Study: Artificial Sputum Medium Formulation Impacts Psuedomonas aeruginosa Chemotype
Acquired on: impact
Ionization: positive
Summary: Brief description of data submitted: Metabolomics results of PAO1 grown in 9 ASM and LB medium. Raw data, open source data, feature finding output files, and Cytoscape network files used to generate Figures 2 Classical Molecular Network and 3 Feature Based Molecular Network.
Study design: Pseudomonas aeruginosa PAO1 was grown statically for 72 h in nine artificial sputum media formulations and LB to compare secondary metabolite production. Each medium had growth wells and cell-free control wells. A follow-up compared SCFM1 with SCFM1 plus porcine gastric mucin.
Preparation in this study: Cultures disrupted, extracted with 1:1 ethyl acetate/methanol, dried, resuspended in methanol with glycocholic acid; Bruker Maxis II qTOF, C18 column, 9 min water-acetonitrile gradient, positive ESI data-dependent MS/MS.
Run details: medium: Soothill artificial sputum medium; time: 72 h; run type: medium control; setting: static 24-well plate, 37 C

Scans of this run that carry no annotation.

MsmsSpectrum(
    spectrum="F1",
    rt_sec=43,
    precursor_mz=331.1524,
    mz_array=np.array([252.112, 230.080, 216.087, 212.077, 211.081, 210.079, 186.055, 173.963, 152.056, 137.064, 136.062, 130.087, 123.082, 122.081, 119.037, 104.070, 101.004, 86.095, 81.012]),
    intensity_array=np.array([4, 2, 4, 2, 11, 100, 2, 3, 5, 5, 62, 2, 4, 48, 3, 11, 2, 2, 3])
)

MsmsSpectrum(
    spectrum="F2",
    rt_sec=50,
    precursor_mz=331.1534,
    mz_array=np.array([300.048, 251.144, 230.080, 223.112, 216.090, 211.082, 210.079, 196.055, 193.071, 188.111, 188.092, 175.081, 156.097, 152.056, 147.111, 144.081, 137.065, 136.062, 129.101, 129.031, 126.051, 122.081, 119.034, 104.072, 101.072, 99.083, 84.961, 81.036]),
    intensity_array=np.array([4, 3, 7, 4, 20, 6, 100, 3, 4, 4, 4, 6, 4, 14, 4, 4, 6, 66, 5, 4, 3, 87, 6, 8, 4, 4, 4, 6])
)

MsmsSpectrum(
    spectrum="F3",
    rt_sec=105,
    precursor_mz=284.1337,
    mz_array=np.array([248.116, 200.085, 188.094, 186.076, 165.016, 153.057, 152.058, 146.081, 146.061, 137.064, 136.062, 136.041, 135.037, 119.036, 110.065, 98.059, 89.061, 81.034, 72.938]),
    intensity_array=np.array([3, 2, 8, 2, 6, 4, 18, 14, 4, 7, 100, 2, 3, 7, 2, 2, 3, 2, 2])
)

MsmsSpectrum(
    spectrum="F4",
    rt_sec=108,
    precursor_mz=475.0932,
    mz_array=np.array([444.213, 433.715, 406.710, 359.160, 347.137, 340.148, 336.854, 333.178, 300.034, 271.137, 257.165, 228.183, 220.049, 216.087, 213.152, 198.124, 192.079, 183.112, 155.084, 152.057, 137.063, 136.096, 136.061, 127.047, 112.048, 110.074, 86.060, 81.037]),
    intensity_array=np.array([3, 3, 4, 3, 3, 3, 5, 3, 3, 3, 4, 3, 3, 19, 3, 3, 3, 4, 4, 4, 3, 3, 100, 5, 5, 3, 3, 11])
)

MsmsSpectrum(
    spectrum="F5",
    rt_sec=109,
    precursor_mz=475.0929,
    mz_array=np.array([473.549, 452.711, 452.219, 394.237, 382.720, 353.102, 342.224, 338.179, 333.204, 306.942, 285.938, 284.939, 283.112, 282.126, 272.172, 246.095, 216.260, 216.088, 199.180, 189.091, 144.078, 137.063, 136.062, 119.034, 112.052, 110.045, 86.059, 81.033]),
    intensity_array=np.array([4, 4, 3, 3, 3, 5, 3, 3, 3, 3, 4, 3, 5, 3, 4, 4, 4, 21, 3, 4, 5, 9, 100, 11, 7, 6, 3, 7])
)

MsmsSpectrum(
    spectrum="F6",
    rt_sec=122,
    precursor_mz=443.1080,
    mz_array=np.array([441.154, 345.042, 321.100, 254.101, 213.086, 192.075, 186.034, 173.030, 162.093, 161.057, 153.060, 152.057, 150.063, 145.050, 137.066, 136.062, 135.031, 129.102, 127.051, 124.089, 122.061, 120.081, 113.107, 112.052, 105.071, 86.094, 81.035, 70.066]),
    intensity_array=np.array([6, 3, 3, 5, 3, 3, 8, 3, 3, 3, 6, 100, 3, 6, 4, 69, 10, 4, 7, 6, 6, 3, 3, 5, 4, 4, 12, 4])
)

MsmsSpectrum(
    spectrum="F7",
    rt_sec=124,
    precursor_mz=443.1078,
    mz_array=np.array([441.146, 398.162, 381.175, 338.170, 325.149, 299.113, 277.145, 270.098, 253.101, 252.087, 244.132, 216.095, 186.034, 166.070, 161.075, 160.075, 153.062, 152.056, 136.063, 120.084, 116.071, 115.090, 112.051, 110.070, 108.046, 96.085, 86.062, 81.033]),
    intensity_array=np.array([12, 11, 7, 7, 10, 7, 9, 7, 7, 12, 10, 11, 18, 12, 7, 11, 11, 100, 62, 7, 11, 10, 23, 11, 15, 13, 14, 8])
)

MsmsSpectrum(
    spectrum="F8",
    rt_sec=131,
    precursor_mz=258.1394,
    mz_array=np.array([236.106, 226.090, 210.051, 184.072, 177.007, 166.064, 163.013, 158.998, 156.955, 155.974, 155.070, 150.065, 146.054, 142.955, 136.062, 132.959, 129.102, 125.000, 118.926, 116.986, 114.953, 113.985, 104.107, 104.070, 98.976, 86.097, 84.083, 82.064]),
    intensity_array=np.array([6, 6, 4, 21, 13, 5, 4, 15, 4, 7, 3, 4, 5, 16, 12, 4, 8, 13, 3, 22, 5, 6, 10, 3, 100, 3, 4, 3])
)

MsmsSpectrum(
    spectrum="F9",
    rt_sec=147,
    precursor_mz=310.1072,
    mz_array=np.array([310.107, 283.078, 282.076, 240.091, 239.090, 238.085, 236.068, 211.058, 210.093, 210.055, 182.062, 140.112, 110.069]),
    intensity_array=np.array([68, 6, 49, 4, 20, 100, 3, 5, 10, 27, 9, 2, 2])
)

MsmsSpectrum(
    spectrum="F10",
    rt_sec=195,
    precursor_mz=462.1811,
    mz_array=np.array([462.181, 401.141, 339.103, 291.135, 277.156, 275.140, 267.164, 204.042, 187.078, 186.034, 185.098, 184.097, 184.074, 172.095, 171.093, 161.083, 158.086, 156.081, 148.102, 146.074, 130.086, 130.068, 128.072, 125.092, 122.084, 116.072, 110.063, 81.037]),
    intensity_array=np.array([100, 8, 10, 52, 42, 18, 8, 15, 8, 19, 8, 11, 9, 9, 10, 9, 7, 19, 8, 9, 14, 8, 18, 9, 10, 7, 17, 7])
)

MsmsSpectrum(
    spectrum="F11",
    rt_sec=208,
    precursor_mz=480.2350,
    mz_array=np.array([462.230, 453.224, 444.216, 396.191, 361.195, 360.193, 273.030, 247.109, 234.075, 230.139, 206.098, 205.098, 201.100, 188.071, 186.095, 160.091, 152.059, 136.062, 133.085, 132.083, 128.106, 122.068, 102.067, 86.097, 74.066, 70.066, 69.073, 60.047]),
    intensity_array=np.array([6, 6, 8, 16, 17, 28, 8, 8, 7, 28, 17, 21, 8, 29, 6, 6, 12, 10, 11, 8, 100, 9, 11, 19, 7, 7, 6, 6])
)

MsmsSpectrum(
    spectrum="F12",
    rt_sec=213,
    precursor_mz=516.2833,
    mz_array=np.array([516.286, 513.684, 478.189, 424.184, 421.716, 416.164, 413.282, 384.082, 301.997, 297.025, 280.109, 272.065, 244.124, 241.149, 223.125, 214.040, 197.092, 166.086, 163.095, 152.054, 133.090, 124.081, 120.089, 117.057, 111.073, 102.067, 89.061, 86.097]),
    intensity_array=np.array([100, 7, 9, 8, 8, 10, 7, 10, 7, 16, 8, 14, 8, 8, 9, 7, 7, 8, 10, 12, 7, 8, 12, 7, 7, 7, 10, 15])
)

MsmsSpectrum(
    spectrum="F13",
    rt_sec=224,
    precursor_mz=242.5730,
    mz_array=np.array([214.087, 207.023, 196.073, 188.105, 181.061, 173.012, 158.996, 158.016, 157.082, 154.063, 153.123, 152.053, 149.119, 146.023, 140.962, 140.001, 138.098, 124.022, 116.984, 113.963, 112.059, 102.969, 100.957, 99.980, 98.976, 94.040, 83.052, 72.940]),
    intensity_array=np.array([2, 2, 2, 2, 2, 2, 4, 2, 3, 2, 2, 2, 2, 2, 2, 5, 2, 2, 4, 7, 4, 7, 3, 8, 100, 4, 3, 3])
)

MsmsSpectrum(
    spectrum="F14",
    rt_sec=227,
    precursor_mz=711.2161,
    mz_array=np.array([370.116, 369.114, 368.110, 367.098, 366.095, 350.100]),
    intensity_array=np.array([3, 14, 100, 7, 20, 11])
)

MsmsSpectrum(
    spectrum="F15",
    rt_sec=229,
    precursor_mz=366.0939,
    mz_array=np.array([366.098, 350.100, 338.067, 305.146, 305.127, 289.964, 270.106, 263.132, 253.106, 240.077, 238.064, 230.971, 228.156, 224.934, 211.084, 211.000, 207.086, 202.047, 194.078, 185.077, 184.074, 164.929, 156.014, 152.054, 143.080, 136.077, 120.966, 71.087]),
    intensity_array=np.array([100, 56, 6, 5, 4, 5, 4, 4, 4, 4, 5, 4, 4, 4, 4, 4, 4, 4, 5, 4, 5, 7, 5, 5, 8, 4, 4, 6])
)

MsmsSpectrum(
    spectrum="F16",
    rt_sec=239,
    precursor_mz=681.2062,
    mz_array=np.array([679.171, 643.340, 622.027, 597.542, 593.362, 468.731, 460.759, 398.679, 380.729, 368.109, 367.101, 366.095, 365.101, 358.069, 352.117, 343.092, 341.119, 340.114, 339.265, 339.102, 338.099, 337.092, 336.083, 324.125, 289.199, 244.131, 227.095, 112.051]),
    intensity_array=np.array([2, 2, 2, 3, 2, 2, 2, 2, 2, 5, 4, 26, 2, 3, 5, 2, 6, 22, 2, 13, 100, 4, 25, 2, 2, 3, 2, 3])
)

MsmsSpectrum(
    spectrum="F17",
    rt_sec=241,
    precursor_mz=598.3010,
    mz_array=np.array([598.300, 596.672, 522.298, 508.988, 434.124, 411.108, 352.112, 338.104, 314.169, 313.201, 312.063, 309.091, 285.084, 280.062, 234.150, 186.074, 185.077, 184.073, 182.036, 180.087, 128.110, 125.001, 120.079, 116.037]),
    intensity_array=np.array([19, 2, 2, 2, 2, 3, 2, 2, 2, 2, 3, 2, 2, 2, 2, 4, 13, 100, 2, 2, 4, 3, 2, 3])
)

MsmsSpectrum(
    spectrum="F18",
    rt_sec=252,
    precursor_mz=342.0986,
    mz_array=np.array([342.097, 337.161, 325.091, 324.087, 298.071, 297.097, 296.088, 296.056, 283.082, 282.242, 282.076, 279.072, 269.065, 268.059, 257.974, 256.059, 254.044, 238.089, 224.069, 210.054, 200.073, 196.072, 186.057, 183.061, 174.056, 135.117, 132.073, 84.048]),
    intensity_array=np.array([7, 5, 8, 42, 22, 11, 18, 18, 17, 6, 100, 5, 8, 10, 7, 6, 10, 8, 17, 19, 7, 6, 8, 7, 5, 5, 6, 7])
)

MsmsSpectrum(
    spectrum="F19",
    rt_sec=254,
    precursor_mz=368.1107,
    mz_array=np.array([368.111, 352.156, 320.206, 310.039, 308.976, 298.166, 296.930, 294.070, 294.032, 282.077, 258.169, 250.108, 237.108, 235.064, 225.040, 185.935, 184.076, 182.123, 181.089, 180.100, 156.079, 155.072, 129.065, 125.004, 105.066, 101.098, 101.060, 70.065]),
    intensity_array=np.array([100, 6, 6, 6, 6, 6, 6, 6, 6, 19, 6, 6, 6, 6, 6, 6, 10, 6, 6, 6, 6, 6, 5, 6, 7, 6, 9, 6])
)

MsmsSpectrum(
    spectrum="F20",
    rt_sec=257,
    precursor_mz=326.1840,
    mz_array=np.array([300.088, 298.073, 284.096, 283.079, 282.075, 280.062, 270.043, 267.144, 255.089, 254.083, 240.160, 240.104, 240.069, 226.086, 226.049, 198.092, 198.056, 197.083, 185.077, 184.106, 184.072, 168.078, 156.079, 154.121, 125.001, 124.086, 86.098, 67.054]),
    intensity_array=np.array([5, 15, 2, 7, 100, 17, 5, 4, 5, 17, 3, 4, 2, 3, 16, 6, 3, 3, 3, 2, 24, 2, 2, 3, 3, 3, 5, 3])
)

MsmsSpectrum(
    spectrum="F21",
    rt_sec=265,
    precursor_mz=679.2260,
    mz_array=np.array([513.670, 353.118, 352.115, 351.103, 350.099]),
    intensity_array=np.array([3, 16, 100, 3, 13])
)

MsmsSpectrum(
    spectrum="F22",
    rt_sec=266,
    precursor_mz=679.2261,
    mz_array=np.array([354.122, 353.119, 352.115, 351.103, 350.099, 334.105]),
    intensity_array=np.array([2, 16, 100, 6, 26, 3])
)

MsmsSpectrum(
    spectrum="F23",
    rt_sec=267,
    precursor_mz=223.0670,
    mz_array=np.array([212.103, 212.070, 208.061, 207.055, 198.094, 179.059, 165.995, 157.032, 153.026, 144.082, 140.965, 135.044, 132.885, 128.062, 122.103, 120.953, 118.042, 117.067, 116.984, 111.004, 105.071, 98.977, 82.999]),
    intensity_array=np.array([10, 11, 12, 47, 47, 100, 13, 14, 10, 12, 21, 24, 11, 12, 11, 14, 13, 12, 14, 13, 12, 36, 17])
)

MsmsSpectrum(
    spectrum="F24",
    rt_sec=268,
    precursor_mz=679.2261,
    mz_array=np.array([353.118, 352.115, 351.103, 350.099, 334.105]),
    intensity_array=np.array([18, 100, 6, 28, 3])
)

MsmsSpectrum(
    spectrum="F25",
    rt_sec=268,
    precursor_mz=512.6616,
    mz_array=np.array([494.556, 386.087, 358.112, 357.104, 356.096, 352.117, 350.102, 349.108, 348.100, 347.091, 344.098, 343.089, 342.086, 335.089, 334.083, 333.073, 329.074, 328.063, 326.083, 325.075, 321.076, 313.129, 312.124, 312.055, 296.060, 284.092, 282.077, 240.104]),
    intensity_array=np.array([11, 10, 62, 56, 22, 16, 11, 100, 56, 21, 15, 34, 12, 17, 29, 15, 17, 18, 10, 12, 12, 19, 82, 11, 10, 39, 19, 11])
)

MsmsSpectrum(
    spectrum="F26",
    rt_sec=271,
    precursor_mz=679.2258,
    mz_array=np.array([354.120, 353.118, 352.115, 351.103, 350.099, 334.104]),
    intensity_array=np.array([2, 16, 100, 18, 71, 3])
)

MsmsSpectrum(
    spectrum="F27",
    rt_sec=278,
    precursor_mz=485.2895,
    mz_array=np.array([470.291, 468.239, 431.299, 430.296, 414.288, 413.287, 412.284, 338.258, 337.252, 320.245, 319.243, 295.243, 228.145, 227.180, 227.143, 225.165, 213.164, 212.153, 211.148, 210.134, 209.132, 199.148, 185.132, 171.115, 161.133, 159.115, 158.080, 76.041]),
    intensity_array=np.array([9, 6, 7, 13, 6, 32, 100, 12, 66, 5, 32, 5, 5, 8, 20, 6, 8, 4, 6, 5, 13, 9, 4, 4, 5, 6, 11, 6])
)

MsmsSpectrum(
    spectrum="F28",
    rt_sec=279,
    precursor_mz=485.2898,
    mz_array=np.array([470.289, 468.244, 456.249, 431.301, 430.294, 413.287, 412.284, 338.257, 337.252, 320.247, 319.242, 295.245, 295.203, 241.194, 237.165, 227.178, 227.142, 225.161, 223.150, 213.164, 211.149, 209.132, 199.147, 198.111, 185.133, 161.134, 159.116, 158.081]),
    intensity_array=np.array([7, 4, 6, 5, 13, 37, 100, 14, 50, 8, 21, 4, 5, 5, 4, 4, 14, 6, 4, 8, 6, 15, 9, 5, 7, 6, 4, 11])
)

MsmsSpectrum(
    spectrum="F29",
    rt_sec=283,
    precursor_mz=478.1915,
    mz_array=np.array([478.190, 323.143, 311.188, 307.142, 294.162, 293.161, 292.156, 291.149, 278.145, 277.133, 264.120, 212.131, 200.106, 188.106, 186.025]),
    intensity_array=np.array([71, 4, 2, 3, 3, 24, 100, 63, 2, 9, 2, 3, 7, 3, 3])
)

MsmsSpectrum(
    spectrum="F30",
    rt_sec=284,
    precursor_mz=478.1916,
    mz_array=np.array([478.190, 476.304, 323.142, 311.187, 307.147, 294.169, 293.161, 292.156, 291.148, 277.133, 276.126, 264.121, 263.121, 250.128, 200.107, 188.108, 174.090, 124.084]),
    intensity_array=np.array([57, 3, 4, 3, 5, 3, 23, 100, 58, 13, 2, 2, 4, 2, 13, 2, 5, 4])
)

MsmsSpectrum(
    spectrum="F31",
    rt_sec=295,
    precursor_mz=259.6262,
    mz_array=np.array([232.118, 228.161, 197.112, 187.033, 186.032, 178.999, 176.022, 175.063, 173.099, 169.088, 158.998, 157.985, 146.052, 136.924, 135.000, 134.061, 132.975, 126.127, 124.088, 123.081, 120.043, 119.074, 116.987, 116.010, 99.980, 98.975, 86.069, 82.981]),
    intensity_array=np.array([4, 13, 4, 3, 5, 7, 3, 9, 3, 6, 13, 4, 6, 4, 4, 4, 3, 3, 5, 7, 3, 6, 8, 3, 6, 100, 3, 3])
)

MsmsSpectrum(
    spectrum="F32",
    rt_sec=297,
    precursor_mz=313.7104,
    mz_array=np.array([269.103, 267.111, 266.090, 257.266, 256.974, 256.263, 242.116, 240.105, 238.085, 205.117, 188.091, 187.106, 185.079, 184.073, 170.081, 166.064, 153.071, 140.070, 139.086, 128.073, 125.000, 122.060, 110.060, 98.986, 86.098, 85.030, 71.074, 67.057]),
    intensity_array=np.array([2, 7, 2, 2, 2, 15, 3, 4, 3, 5, 4, 32, 5, 100, 8, 3, 3, 10, 2, 3, 24, 4, 2, 3, 9, 4, 3, 3])
)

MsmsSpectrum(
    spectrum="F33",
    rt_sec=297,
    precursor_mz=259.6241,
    mz_array=np.array([243.126, 228.161, 212.106, 202.126, 200.123, 197.095, 186.104, 185.111, 177.006, 174.985, 168.056, 158.996, 157.975, 146.050, 143.074, 140.072, 140.004, 137.119, 132.078, 132.044, 123.079, 109.029, 107.062, 103.039, 99.982, 98.976, 96.068, 76.032]),
    intensity_array=np.array([3, 7, 3, 5, 3, 3, 3, 3, 4, 3, 3, 12, 4, 3, 3, 3, 5, 4, 3, 3, 16, 3, 4, 3, 5, 100, 7, 3])
)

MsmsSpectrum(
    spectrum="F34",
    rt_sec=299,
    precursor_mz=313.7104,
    mz_array=np.array([310.272, 280.265, 268.090, 257.265, 256.263, 214.088, 205.118, 195.137, 188.094, 187.107, 185.077, 184.073, 177.079, 170.081, 166.064, 140.072, 134.082, 132.065, 125.000, 122.060, 109.100, 104.108, 98.061, 87.100, 86.098, 71.073]),
    intensity_array=np.array([5, 4, 3, 2, 13, 3, 2, 3, 4, 50, 7, 100, 3, 5, 5, 5, 4, 3, 23, 4, 2, 3, 3, 2, 10, 2])
)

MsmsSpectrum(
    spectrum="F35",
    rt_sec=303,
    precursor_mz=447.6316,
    mz_array=np.array([343.070, 342.065, 324.054, 317.086, 316.085, 315.091, 314.087, 306.084, 305.081, 299.081, 298.076, 281.068, 280.065, 269.100, 268.097, 243.123, 184.074, 172.072, 136.060, 124.088]),
    intensity_array=np.array([2, 3, 6, 3, 6, 10, 68, 6, 100, 2, 19, 3, 20, 16, 74, 2, 2, 2, 6, 3])
)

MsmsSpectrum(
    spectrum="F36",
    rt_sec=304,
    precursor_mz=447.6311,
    mz_array=np.array([342.069, 325.059, 324.058, 316.086, 315.088, 314.087, 307.076, 306.087, 305.081, 304.100, 299.076, 298.079, 284.062, 281.068, 280.064, 269.100, 268.096, 248.110, 242.115, 240.235, 239.130, 188.037, 186.034, 184.075, 152.059, 136.089, 136.062, 124.088]),
    intensity_array=np.array([14, 5, 11, 5, 13, 72, 4, 10, 100, 9, 6, 13, 4, 4, 18, 30, 87, 6, 4, 10, 4, 5, 17, 6, 10, 4, 17, 8])
)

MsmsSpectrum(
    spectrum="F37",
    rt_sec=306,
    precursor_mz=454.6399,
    mz_array=np.array([416.102, 398.091, 374.094, 357.088, 356.085, 340.091, 330.100, 323.101, 322.105, 322.072, 321.094, 320.108, 316.085, 315.329, 314.090, 313.094, 312.089, 311.108, 305.078, 298.077, 283.280, 280.065, 270.110, 269.102, 268.097, 212.106, 184.074, 171.123]),
    intensity_array=np.array([8, 55, 10, 3, 19, 4, 4, 5, 18, 4, 78, 3, 5, 4, 8, 3, 100, 5, 6, 5, 3, 7, 4, 12, 51, 3, 7, 2])
)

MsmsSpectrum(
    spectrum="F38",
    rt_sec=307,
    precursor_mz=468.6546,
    mz_array=np.array([468.654, 370.099, 357.085, 356.085, 339.005, 330.104, 329.107, 328.103, 327.087, 325.087, 322.105, 321.098, 320.100, 319.096, 314.089, 312.085, 310.080, 309.928, 305.089, 269.100, 268.097, 261.073, 239.047, 216.091, 184.077, 176.118, 86.101, 76.043]),
    intensity_array=np.array([12, 8, 5, 8, 5, 9, 12, 67, 5, 5, 9, 12, 11, 100, 4, 7, 6, 6, 4, 8, 56, 4, 6, 5, 10, 4, 4, 5])
)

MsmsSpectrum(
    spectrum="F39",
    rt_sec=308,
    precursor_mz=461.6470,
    mz_array=np.array([402.093, 400.096, 388.095, 384.073, 374.095, 374.059, 370.100, 356.078, 329.108, 328.102, 322.111, 321.095, 320.095, 319.097, 318.756, 312.091, 311.109, 298.076, 281.236, 280.066, 269.101, 268.097, 265.882, 185.116, 184.073, 176.101, 152.056, 136.930]),
    intensity_array=np.array([4, 6, 5, 18, 15, 5, 8, 11, 6, 66, 5, 14, 9, 100, 7, 14, 5, 7, 6, 8, 9, 41, 4, 4, 13, 5, 9, 6])
)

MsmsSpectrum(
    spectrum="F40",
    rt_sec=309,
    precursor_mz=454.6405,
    mz_array=np.array([439.234, 416.100, 412.250, 409.993, 399.097, 398.091, 358.108, 335.123, 330.098, 323.363, 323.105, 322.103, 322.077, 321.094, 319.095, 315.686, 312.087, 311.109, 306.115, 284.059, 268.098, 212.106, 184.073, 163.063, 130.046, 111.085, 103.041, 95.086]),
    intensity_array=np.array([8, 32, 8, 11, 6, 100, 8, 9, 6, 6, 15, 41, 9, 10, 12, 7, 16, 12, 7, 11, 36, 8, 8, 7, 6, 8, 10, 6])
)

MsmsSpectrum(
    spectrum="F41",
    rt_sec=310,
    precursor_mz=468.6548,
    mz_array=np.array([468.658, 412.270, 390.147, 389.112, 387.081, 337.251, 329.102, 328.103, 325.093, 321.072, 320.100, 319.097, 303.831, 269.096, 268.098, 241.157, 227.141, 223.016, 186.077, 184.127, 152.057, 136.062, 134.113, 98.057, 91.054, 85.028, 81.035, 76.045]),
    intensity_array=np.array([14, 4, 3, 4, 3, 4, 9, 66, 7, 3, 11, 100, 3, 7, 18, 3, 4, 3, 3, 3, 4, 5, 3, 3, 3, 4, 4, 3])
)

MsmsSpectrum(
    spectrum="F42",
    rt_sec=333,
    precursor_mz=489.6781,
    mz_array=np.array([489.678, 370.096, 343.120, 342.117, 334.115, 333.112, 329.105, 328.101, 320.100, 319.096, 314.086, 305.081, 298.076, 280.064, 269.100, 268.097]),
    intensity_array=np.array([11, 5, 6, 55, 11, 100, 2, 24, 3, 34, 12, 14, 3, 4, 4, 25])
)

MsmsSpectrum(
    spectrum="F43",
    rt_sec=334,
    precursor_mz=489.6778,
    mz_array=np.array([489.678, 388.106, 370.097, 343.120, 342.117, 334.115, 333.112, 329.105, 328.101, 320.098, 319.096, 314.086, 305.080, 298.076, 280.064, 269.100, 268.097]),
    intensity_array=np.array([13, 2, 6, 5, 53, 10, 100, 2, 23, 3, 34, 11, 17, 4, 5, 5, 30])
)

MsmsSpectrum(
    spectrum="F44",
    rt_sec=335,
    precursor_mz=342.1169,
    mz_array=np.array([340.358, 332.019, 331.040, 329.083, 328.040, 326.043, 320.039, 316.051, 313.129, 300.046, 298.080, 298.048, 288.142, 285.101, 270.102, 269.099, 268.096, 241.106, 240.103, 212.107, 202.217, 200.199, 187.223, 186.221, 184.207, 184.112, 96.091, 83.086]),
    intensity_array=np.array([73, 3, 3, 2, 2, 7, 2, 4, 7, 4, 2, 4, 2, 4, 3, 19, 100, 5, 2, 13, 5, 5, 4, 38, 4, 3, 2, 5])
)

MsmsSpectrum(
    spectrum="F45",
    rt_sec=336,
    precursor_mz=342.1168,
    mz_array=np.array([340.358, 333.110, 332.035, 328.104, 327.052, 326.044, 316.046, 313.129, 299.039, 298.061, 298.038, 285.102, 284.093, 269.100, 268.097, 256.044, 241.110, 240.232, 213.112, 212.106, 202.218, 201.207, 200.202, 187.225, 186.222, 184.207, 184.110, 83.087]),
    intensity_array=np.array([80, 3, 3, 3, 4, 7, 4, 5, 3, 3, 3, 3, 5, 17, 100, 3, 4, 6, 5, 15, 4, 3, 11, 5, 53, 8, 5, 4])
)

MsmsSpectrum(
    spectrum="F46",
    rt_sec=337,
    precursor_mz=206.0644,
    mz_array=np.array([191.144, 185.120, 184.132, 184.113, 183.104, 170.062, 166.899, 160.995, 147.085, 146.019, 144.078, 134.081, 132.084, 107.049, 84.995]),
    intensity_array=np.array([15, 18, 20, 100, 20, 19, 17, 18, 16, 22, 15, 18, 22, 16, 32])
)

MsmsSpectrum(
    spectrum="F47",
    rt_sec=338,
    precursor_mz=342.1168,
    mz_array=np.array([340.357, 331.030, 330.024, 328.083, 328.041, 326.047, 313.129, 310.042, 299.084, 298.104, 298.037, 269.100, 268.097, 240.101, 213.107, 212.106, 202.216, 201.205, 200.201, 187.223, 186.223, 185.118, 184.206, 184.112, 156.144, 97.104, 85.066, 83.086]),
    intensity_array=np.array([74, 3, 5, 3, 3, 7, 4, 3, 3, 4, 6, 15, 100, 3, 3, 12, 6, 4, 11, 3, 36, 3, 5, 10, 3, 3, 3, 4])
)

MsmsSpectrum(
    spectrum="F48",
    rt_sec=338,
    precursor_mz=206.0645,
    mz_array=np.array([184.113, 168.003, 159.093, 152.069, 146.059, 143.070, 140.958]),
    intensity_array=np.array([100, 15, 15, 34, 13, 14, 22])
)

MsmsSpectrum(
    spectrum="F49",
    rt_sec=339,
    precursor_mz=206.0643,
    mz_array=np.array([197.082, 196.113, 184.112, 146.019, 118.065, 84.996]),
    intensity_array=np.array([13, 16, 100, 14, 13, 12])
)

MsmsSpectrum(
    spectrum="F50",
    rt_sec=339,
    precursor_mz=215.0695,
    mz_array=np.array([212.104, 190.116, 184.109, 169.075, 162.091, 144.083, 143.086, 142.955, 141.066, 133.928, 132.999, 131.930, 120.041, 119.922, 119.074, 104.012, 77.042, 72.938, 56.967]),
    intensity_array=np.array([87, 10, 100, 12, 11, 11, 10, 24, 10, 25, 12, 13, 11, 13, 14, 12, 12, 14, 17])
)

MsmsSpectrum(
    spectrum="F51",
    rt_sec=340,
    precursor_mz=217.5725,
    mz_array=np.array([213.111, 212.106, 200.108, 197.086, 191.132, 190.120, 190.086, 189.111, 188.107, 185.115, 184.111, 183.103, 172.111, 172.036, 170.097, 162.092, 161.102, 157.088, 156.082, 147.068, 144.080, 133.059, 132.077, 117.070, 103.008, 98.975, 84.996, 56.967]),
    intensity_array=np.array([3, 44, 5, 4, 4, 25, 28, 12, 15, 10, 35, 4, 25, 4, 4, 100, 7, 5, 5, 8, 7, 5, 4, 4, 7, 13, 10, 7])
)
